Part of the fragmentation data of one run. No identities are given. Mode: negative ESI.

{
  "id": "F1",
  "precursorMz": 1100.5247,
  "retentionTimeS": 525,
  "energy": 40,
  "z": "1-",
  "peaks": [[112.9856,219],[218.0575,1000],[234.2281,148],[272.0765,184],[300.9996,271],[472.1093,150],[476.0023,167],[852.1534,177],[1015.9966,152]]
}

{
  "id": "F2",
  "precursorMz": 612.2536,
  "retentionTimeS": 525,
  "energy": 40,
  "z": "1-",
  "peaks": [[121.0066,55],[208.8095,68],[279.2330,1000],[301.0009,484],[344.1992,64],[455.0721,75],[476.2785,551],[544.2708,121],[595.6407,59]]
}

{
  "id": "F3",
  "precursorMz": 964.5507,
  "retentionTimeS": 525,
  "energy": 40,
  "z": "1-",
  "peaks": [[83.0193,125],[112.9852,231],[300.9990,1000],[698.1708,148],[710.6379,308]]
}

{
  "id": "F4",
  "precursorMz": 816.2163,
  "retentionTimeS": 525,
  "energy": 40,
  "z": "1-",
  "peaks": [[63.0570,224],[132.0808,250],[182.0617,253],[300.9715,1000],[301.0154,583],[322.7445,225],[710.8262,361]]
}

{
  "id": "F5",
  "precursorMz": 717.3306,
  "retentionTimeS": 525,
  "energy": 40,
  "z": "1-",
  "peaks": [[144.9345,107],[159.1586,136],[224.9012,111],[255.2348,180],[281.2534,387],[282.2566,180],[300.9931,1000],[301.0200,94],[508.6206,114],[704.9029,127],[711.0573,224]]
}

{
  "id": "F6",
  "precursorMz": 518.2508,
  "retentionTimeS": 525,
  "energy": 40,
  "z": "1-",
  "peaks": [[59.0492,80],[78.9579,458],[129.0411,98],[152.9968,278],[171.0076,94],[213.7580,671],[213.7974,348],[213.8268,89],[221.7516,160],[253.2185,473],[300.9703,180],[301.0120,129],[450.2610,1000]]
}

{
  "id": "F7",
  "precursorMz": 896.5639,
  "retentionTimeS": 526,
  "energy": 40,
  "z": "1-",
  "peaks": [[112.9845,579],[124.8551,109],[193.0021,130],[213.9306,101],[213.9926,182],[214.0270,515],[214.0487,1000],[214.0710,525],[214.0995,160],[300.9661,210],[301.0103,409],[525.5532,127]]
}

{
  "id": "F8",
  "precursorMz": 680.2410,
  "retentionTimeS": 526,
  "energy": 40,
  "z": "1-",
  "peaks": [[103.9639,107],[112.9852,154],[216.8000,785],[279.2325,1000],[300.9886,298],[476.2800,554],[544.2752,215]]
}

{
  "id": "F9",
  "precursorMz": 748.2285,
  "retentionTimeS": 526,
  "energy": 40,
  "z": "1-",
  "peaks": [[67.9552,98],[78.9586,164],[112.9853,169],[152.9970,133],[200.9077,95],[204.9361,101],[215.8052,1000],[255.2368,407],[279.2347,465],[280.2408,215],[281.2482,198],[300.9736,209],[301.0085,185],[544.2694,99]]
}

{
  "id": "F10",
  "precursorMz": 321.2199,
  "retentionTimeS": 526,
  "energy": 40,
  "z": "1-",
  "peaks": [[78.9579,789],[79.9562,61],[209.0944,125],[213.8169,201],[300.9956,90],[321.2177,1000]]
}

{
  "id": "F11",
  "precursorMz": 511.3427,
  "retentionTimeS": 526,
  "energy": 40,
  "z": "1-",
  "peaks": [[81.0336,232],[102.9557,573],[112.9841,154],[123.0441,1000],[170.9459,52],[238.9314,224],[300.9821,243],[306.9226,112],[511.3438,856]]
}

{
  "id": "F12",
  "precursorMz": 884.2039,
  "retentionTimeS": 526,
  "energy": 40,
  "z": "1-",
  "peaks": [[165.8525,226],[191.8061,238],[197.9347,223],[221.7433,488],[232.9138,196],[300.9878,1000]]
}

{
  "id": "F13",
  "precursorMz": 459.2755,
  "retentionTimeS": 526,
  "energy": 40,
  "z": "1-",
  "peaks": [[97.9999,268],[99.0077,241],[135.0450,55],[299.2013,180],[300.9752,191],[301.0164,72],[355.2322,119],[399.2180,1000]]
}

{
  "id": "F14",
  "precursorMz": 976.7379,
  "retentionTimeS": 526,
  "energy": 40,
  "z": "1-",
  "peaks": [[78.9580,162],[185.7760,76],[255.2337,418],[279.2326,1000],[300.9669,272],[301.0111,379],[709.8220,128],[976.7439,580]]
}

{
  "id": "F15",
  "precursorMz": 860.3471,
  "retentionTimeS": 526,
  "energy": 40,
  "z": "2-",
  "peaks": [[152.9938,521],[222.9995,148],[241.0109,903],[279.2335,1000],[280.2368,591],[281.2488,838],[282.2520,604],[300.9664,331],[301.0074,888],[403.2646,144],[439.9890,158],[709.8166,186],[709.9408,354]]
}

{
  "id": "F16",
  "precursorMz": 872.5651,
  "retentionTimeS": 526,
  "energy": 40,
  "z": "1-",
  "peaks": [[62.9721,408],[300.9952,1000],[306.1313,481],[374.2889,531]]
}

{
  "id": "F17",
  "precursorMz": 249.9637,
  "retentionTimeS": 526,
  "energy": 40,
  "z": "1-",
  "peaks": [[112.9844,1000],[113.9877,909],[205.1622,105],[206.1655,123],[213.9350,264],[213.9613,412],[229.9966,61]]
}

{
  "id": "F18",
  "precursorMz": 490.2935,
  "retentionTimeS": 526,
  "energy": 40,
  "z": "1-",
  "peaks": [[78.9585,133],[125.0820,44],[168.0443,51],[213.8427,44],[213.8775,45],[213.9109,125],[213.9471,278],[213.9860,50],[221.7565,49],[265.2178,808],[279.2330,1000],[300.9855,121],[474.2176,46],[490.2943,746]]
}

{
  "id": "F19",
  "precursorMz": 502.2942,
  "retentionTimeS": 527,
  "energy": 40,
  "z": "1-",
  "peaks": [[78.9578,184],[224.0692,97],[277.2172,1000],[502.2940,573]]
}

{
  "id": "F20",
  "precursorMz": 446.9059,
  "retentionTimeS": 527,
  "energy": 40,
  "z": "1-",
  "peaks": [[146.9603,456],[174.9554,1000],[242.9435,437],[310.9362,61]]
}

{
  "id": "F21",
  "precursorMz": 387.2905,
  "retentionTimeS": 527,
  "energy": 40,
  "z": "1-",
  "peaks": [[59.0131,14],[112.9846,159],[114.9886,82],[127.1596,16],[213.9640,218],[213.9899,54],[223.0008,18],[263.0158,16],[297.7414,15],[301.0007,66],[341.1111,31],[367.0009,16],[387.2907,1000]]
}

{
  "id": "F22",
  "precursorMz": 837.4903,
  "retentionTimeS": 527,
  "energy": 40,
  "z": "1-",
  "peaks": [[61.3460,189],[62.3918,276],[73.4750,191],[114.1736,198],[127.2504,202],[148.3250,255],[163.4856,204],[211.4489,181],[216.2737,771],[216.3003,1000],[237.3895,173],[301.0074,214]]
}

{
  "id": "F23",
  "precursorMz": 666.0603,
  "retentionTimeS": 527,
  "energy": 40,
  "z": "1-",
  "peaks": [[73.0857,16],[74.0058,36],[74.0097,18],[83.0364,14],[85.0333,17],[99.9245,38],[109.9336,22],[179.0098,20],[184.0399,271],[193.0656,27],[221.0614,51],[248.0475,20],[249.0579,30],[300.9776,107],[358.9995,21],[496.6078,18],[563.0674,20],[656.7568,18],[666.0612,1000]]
}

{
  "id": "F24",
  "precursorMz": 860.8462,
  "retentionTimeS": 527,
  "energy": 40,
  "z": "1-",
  "peaks": [[78.9583,560],[190.1600,469],[215.7594,1000],[221.9119,465],[301.0009,997],[318.1132,476],[349.2250,482],[635.6974,471],[642.0652,523],[839.9465,490]]
}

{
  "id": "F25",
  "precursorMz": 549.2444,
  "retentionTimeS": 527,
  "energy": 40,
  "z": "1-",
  "peaks": [[55.9105,122],[85.0132,116],[95.8740,116],[99.0084,526],[212.2258,146],[299.2050,350],[300.9818,1000],[399.2223,174],[401.9533,140],[421.2016,930],[448.3134,140],[489.1892,807],[507.2032,414],[549.2476,815]]
}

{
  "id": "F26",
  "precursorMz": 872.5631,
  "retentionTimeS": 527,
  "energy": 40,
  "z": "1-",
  "peaks": [[66.9226,167],[66.9512,148],[78.9685,163],[79.0444,175],[79.0490,165],[80.0642,146],[186.0996,172],[239.7567,163],[300.9820,1000],[716.8796,169]]
}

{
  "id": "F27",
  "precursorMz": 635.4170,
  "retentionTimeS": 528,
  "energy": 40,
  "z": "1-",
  "peaks": [[163.8641,138],[197.9063,146],[206.0619,150],[270.8593,138],[291.8326,139],[300.9627,364],[301.0055,1000]]
}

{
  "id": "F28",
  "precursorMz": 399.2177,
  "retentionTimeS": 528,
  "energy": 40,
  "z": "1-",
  "peaks": [[97.9998,161],[99.0076,150],[299.2022,106],[300.9994,31],[301.2175,311],[311.2437,18],[355.2274,47],[399.2181,1000]]
}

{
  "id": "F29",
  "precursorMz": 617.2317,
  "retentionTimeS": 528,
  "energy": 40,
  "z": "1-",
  "peaks": [[53.9225,158],[58.8884,172],[157.1625,150],[195.7684,160],[217.9955,1000],[300.9901,310],[489.1934,242]]
}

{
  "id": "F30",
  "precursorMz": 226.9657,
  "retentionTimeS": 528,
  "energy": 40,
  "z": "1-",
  "peaks": [[70.9981,51],[86.9929,42],[92.9951,42],[102.9876,149],[114.9875,146],[130.9827,769],[140.9959,55],[142.9936,72],[158.9778,1000],[163.0005,74],[178.9946,81],[181.0730,54],[206.9898,111],[215.9851,213]]
}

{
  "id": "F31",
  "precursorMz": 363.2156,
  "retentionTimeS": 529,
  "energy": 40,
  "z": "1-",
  "peaks": [[59.0126,379],[102.9881,52],[108.9903,46],[114.9878,169],[130.9827,446],[158.9777,1000],[226.9659,407],[295.2280,743],[300.9977,74],[302.9879,60],[322.9978,52],[343.0060,55],[363.2137,336]]
}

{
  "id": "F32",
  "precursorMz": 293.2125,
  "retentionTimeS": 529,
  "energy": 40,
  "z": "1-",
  "peaks": [[89.0233,348],[96.9590,459],[157.0111,223],[225.1854,165],[242.9883,33],[247.2067,27],[252.9891,42],[272.9994,53],[293.2166,1000]]
}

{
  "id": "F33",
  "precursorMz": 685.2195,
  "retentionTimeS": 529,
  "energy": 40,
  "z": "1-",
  "peaks": [[142.8492,208],[149.8452,218],[195.9418,254],[221.7474,348],[255.2363,467],[279.2318,1000],[300.9889,700],[353.0927,214],[421.2050,302],[669.4085,287]]
}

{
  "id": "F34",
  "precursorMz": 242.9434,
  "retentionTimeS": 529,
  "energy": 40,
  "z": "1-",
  "peaks": [[118.9653,136],[146.9603,683],[174.9555,1000]]
}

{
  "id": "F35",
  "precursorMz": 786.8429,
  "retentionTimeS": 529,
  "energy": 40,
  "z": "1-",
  "peaks": [[110.1389,132],[215.7907,137],[300.9961,1000],[615.7978,168],[710.6642,289]]
}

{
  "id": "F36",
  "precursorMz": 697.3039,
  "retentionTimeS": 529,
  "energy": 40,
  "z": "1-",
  "peaks": [[56.9178,82],[78.9583,106],[205.8372,94],[214.7805,228],[214.8056,1000],[281.2505,150],[300.9881,345]]
}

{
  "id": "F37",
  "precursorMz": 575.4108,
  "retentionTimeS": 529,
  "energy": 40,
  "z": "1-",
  "peaks": [[114.9971,72],[133.0300,289],[166.9252,97],[286.8559,93],[300.9856,858],[363.1891,95],[560.3969,162],[575.4100,1000]]
}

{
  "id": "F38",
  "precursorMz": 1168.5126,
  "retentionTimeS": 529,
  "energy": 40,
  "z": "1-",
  "peaks": [[104.1018,187],[112.9855,201],[148.8920,204],[221.7493,300],[300.9420,365],[301.0023,1000],[301.0670,188],[712.3328,262],[1143.7023,217]]
}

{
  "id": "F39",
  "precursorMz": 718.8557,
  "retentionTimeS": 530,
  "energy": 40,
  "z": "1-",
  "peaks": [[55.0187,142],[192.2148,153],[213.9203,165],[255.2356,221],[282.2536,268],[300.9994,1000],[711.3782,339]]
}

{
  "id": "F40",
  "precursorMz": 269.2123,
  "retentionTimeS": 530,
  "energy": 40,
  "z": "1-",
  "peaks": [[71.0493,43],[116.9955,29],[132.9798,73],[154.9936,40],[164.9969,33],[182.9888,38],[200.9681,29],[209.0050,47],[223.2094,82],[225.2216,168],[228.9897,139],[240.9923,37],[249.0006,93],[251.2040,39],[269.2125,1000]]
}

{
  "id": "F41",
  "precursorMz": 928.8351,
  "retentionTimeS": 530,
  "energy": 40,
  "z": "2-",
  "peaks": [[143.5552,84],[152.6496,72],[187.8127,90],[213.9762,1000],[214.0020,246],[300.9815,303],[353.0653,74],[364.5833,74]]
}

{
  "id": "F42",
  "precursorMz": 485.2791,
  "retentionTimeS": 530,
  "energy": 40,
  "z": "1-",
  "peaks": [[53.9192,27],[53.9217,22],[79.9559,45],[86.9171,20],[96.9589,339],[102.9553,24],[122.9742,23],[126.0340,18],[220.8829,19],[301.0094,58],[349.2381,45],[354.2485,20],[425.0014,20],[485.2794,1000]]
}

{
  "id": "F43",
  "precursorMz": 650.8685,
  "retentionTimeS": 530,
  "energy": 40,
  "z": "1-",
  "peaks": [[90.0003,59],[174.9570,136],[214.1135,1000],[276.1922,61],[300.9848,282],[308.7845,67],[415.4196,72]]
}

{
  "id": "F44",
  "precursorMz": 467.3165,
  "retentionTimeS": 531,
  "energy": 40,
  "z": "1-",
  "peaks": [[51.9236,44],[64.9230,20],[241.2191,29],[242.2246,72],[300.9755,76],[301.0174,47],[301.2211,102],[385.7210,30],[397.3155,49],[399.2166,180],[399.3472,53],[423.3347,55],[467.3162,1000]]
}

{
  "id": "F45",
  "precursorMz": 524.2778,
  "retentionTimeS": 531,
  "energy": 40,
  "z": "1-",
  "peaks": [[78.9588,397],[196.0391,216],[214.0519,137],[283.2482,299],[300.9893,872],[327.2330,854],[492.1122,107],[524.2791,1000]]
}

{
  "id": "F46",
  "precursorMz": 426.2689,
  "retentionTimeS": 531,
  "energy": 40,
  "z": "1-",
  "peaks": [[112.9856,176],[164.0391,162],[222.9635,98],[300.9782,486],[301.0203,184],[304.2701,97],[318.2837,171],[408.9037,75],[426.2682,1000]]
}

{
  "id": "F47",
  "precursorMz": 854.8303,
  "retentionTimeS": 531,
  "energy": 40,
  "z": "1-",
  "peaks": [[206.1146,204],[219.8377,1000],[301.0066,270],[370.0687,209],[628.8828,194]]
}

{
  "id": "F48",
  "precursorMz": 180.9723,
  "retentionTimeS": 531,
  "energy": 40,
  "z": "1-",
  "peaks": [[112.9845,1000]]
}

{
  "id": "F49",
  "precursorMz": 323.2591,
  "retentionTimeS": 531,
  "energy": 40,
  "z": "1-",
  "peaks": [[96.9594,31],[97.0489,29],[113.0238,32],[178.9941,42],[186.9396,37],[199.0005,33],[219.0090,36],[254.9282,48],[255.2356,69],[262.9950,63],[283.0035,60],[300.9816,170],[302.9939,102],[303.1832,55],[303.2561,39],[323.2589,1000]]
}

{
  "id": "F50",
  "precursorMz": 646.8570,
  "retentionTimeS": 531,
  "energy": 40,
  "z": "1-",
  "peaks": [[56.8004,100],[56.8048,124],[62.3976,125],[75.6209,119],[79.8714,121],[107.8082,110],[117.1989,119],[167.5805,119],[215.6760,343],[215.7021,1000],[300.9874,434],[352.5091,117],[352.5603,131],[516.2508,132]]
}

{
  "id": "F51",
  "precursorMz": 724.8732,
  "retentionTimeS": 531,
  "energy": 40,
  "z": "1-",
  "peaks": [[100.9838,187],[112.9850,307],[212.1052,184],[279.2357,222],[281.9107,234],[300.9656,344],[301.0071,1000],[523.5156,182],[710.3058,412],[710.4344,261]]
}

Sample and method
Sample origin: Triticum aestivum
MS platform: Thermo Q Exactive HF-X Orbitrap
Preparation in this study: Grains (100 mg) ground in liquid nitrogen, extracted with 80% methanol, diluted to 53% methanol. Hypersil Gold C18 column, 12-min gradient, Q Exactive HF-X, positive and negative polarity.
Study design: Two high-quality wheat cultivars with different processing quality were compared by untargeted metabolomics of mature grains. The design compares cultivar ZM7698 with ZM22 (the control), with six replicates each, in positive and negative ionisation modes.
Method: negative polarity, C18
Strain: Zhoumai 22
Extract: 80% methanol
Material: grain
Project: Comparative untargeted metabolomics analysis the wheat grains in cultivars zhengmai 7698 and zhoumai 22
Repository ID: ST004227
